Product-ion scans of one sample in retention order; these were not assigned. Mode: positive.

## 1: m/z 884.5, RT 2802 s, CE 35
867.5  999
868.5  390

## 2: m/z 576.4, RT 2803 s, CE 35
253.1  74
558.4  999
559.4  96

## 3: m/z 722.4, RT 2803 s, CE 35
704.5  999
705.5  75

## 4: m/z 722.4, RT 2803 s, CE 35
704.5  999
705.5  431

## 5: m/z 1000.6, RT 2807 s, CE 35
982.6  999
983.6  60

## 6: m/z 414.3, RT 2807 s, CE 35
125.9  30
157.0  44
253.2  164
271.1  101
396.3  999

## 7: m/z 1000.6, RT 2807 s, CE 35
982.6  999
983.5  701

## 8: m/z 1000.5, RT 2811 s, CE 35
982.6  999
983.6  46

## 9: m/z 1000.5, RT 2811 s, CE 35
982.5  999
983.5  804

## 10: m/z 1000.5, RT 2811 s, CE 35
983.5  999
984.6  560

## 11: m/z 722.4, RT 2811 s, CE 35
704.5  999
705.5  400

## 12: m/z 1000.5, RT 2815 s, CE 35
982.5  999
983.6  51

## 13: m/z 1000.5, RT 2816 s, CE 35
982.6  999
983.5  751

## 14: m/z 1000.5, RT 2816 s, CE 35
983.5  999
984.6  675

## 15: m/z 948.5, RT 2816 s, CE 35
904.5  999

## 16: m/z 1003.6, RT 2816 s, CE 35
984.5  999
985.5  375

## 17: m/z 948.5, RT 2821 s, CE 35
844.5  31
904.5  999

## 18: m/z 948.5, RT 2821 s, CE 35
904.5  999
905.5  572

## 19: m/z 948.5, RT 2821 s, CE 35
905.5  999
906.5  390

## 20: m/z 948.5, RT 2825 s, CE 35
904.5  999

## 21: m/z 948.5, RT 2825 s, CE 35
904.5  999
905.5  594

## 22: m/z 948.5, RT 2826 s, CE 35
905.5  999
906.5  370

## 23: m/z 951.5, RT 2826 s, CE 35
905.9  170
906.5  999
907.5  360

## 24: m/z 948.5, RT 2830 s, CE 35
904.5  999
905.5  518

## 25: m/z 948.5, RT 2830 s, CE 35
905.5  999
906.5  325

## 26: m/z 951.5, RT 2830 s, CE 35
906.5  999
907.5  229

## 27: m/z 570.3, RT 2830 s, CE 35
214.0  61
376.3  158
377.3  72
390.3  414
391.3  122
408.3  999
409.3  300
540.3  140
554.4  83
570.4  485

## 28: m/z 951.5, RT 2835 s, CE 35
906.5  999
907.5  227

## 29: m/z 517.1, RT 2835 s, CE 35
325.0  319
355.2  183
394.0  184
416.2  300
421.1  230
427.1  182
473.3  301
487.0  238
489.5  208
499.2  999

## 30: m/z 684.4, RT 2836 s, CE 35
222.0  617
293.1  94
432.2  624
445.3  318
446.3  212
463.4  139
473.3  187
666.3  999
667.4  563
668.4  74

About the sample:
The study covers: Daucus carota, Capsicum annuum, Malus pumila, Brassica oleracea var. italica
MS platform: LTQ-FT (Thermo Fisher Scientific)
Sample: tissue: fruit; organism: Solanum melongena; isolate: KDRI2022_SE62_KP006
Title: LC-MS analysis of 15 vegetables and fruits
